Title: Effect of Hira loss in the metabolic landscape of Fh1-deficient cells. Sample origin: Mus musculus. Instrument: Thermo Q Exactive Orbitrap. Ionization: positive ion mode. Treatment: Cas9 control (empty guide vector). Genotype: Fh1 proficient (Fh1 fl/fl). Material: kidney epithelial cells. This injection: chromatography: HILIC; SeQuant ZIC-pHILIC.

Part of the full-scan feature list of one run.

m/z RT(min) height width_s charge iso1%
404.777 17.00 4.3e5 6 - -
612.760 17.00 4.2e5 7 - -
618.769 17.00 4.1e5 7 - -
390.866 17.00 4.1e5 9 - -
510.741 17.00 4.0e5 6 - -
368.819 17.00 3.7e5 8 - -
528.778 17.00 3.6e5 8 - -
346.850 17.00 3.4e5 10 - -
444.770 17.00 3.3e5 6 - -
658.787 17.00 3.3e5 6 - -
430.820 17.00 3.2e5 9 - -
550.760 17.00 3.0e5 7 - -
466.778 17.00 2.7e5 8 - -
390.801 17.00 2.7e5 8 - -
696.742 17.00 2.7e5 7 - -
488.760 17.00 2.4e5 7 - -
436.828 17.00 2.3e5 6 - -
430.794 17.00 2.3e5 6 - -
216.868 17.02 2.3e6 9 - -
366.821 17.02 1.8e6 8 - -
344.839 17.02 1.4e6 9 - -
96.928 17.02 1.1e6 12 - -
284.837 17.02 1.0e6 9 - -
260.857 17.02 9.2e5 10 - -
298.813 17.02 8.6e5 9 - -
218.866 17.02 5.7e5 9 - -
382.795 17.02 5.0e5 8 - -
444.796 17.02 4.8e5 8 - -
590.778 17.02 4.7e5 6 - -
338.805 17.02 4.6e5 8 - -
180.904 17.02 4.3e5 14 - -
490.823 17.02 4.0e5 7 - -
360.813 17.02 4.0e5 7 - -
346.838 17.02 3.3e5 6 - -
300.811 17.02 2.8e5 8 - -
300.850 17.02 2.4e5 6 - -
406.840 17.02 2.3e5 7 - -
446.794 17.02 2.2e5 5 - -
178.873 17.04 1.3e6 10 - -
322.857 17.04 2.9e5 8 - -
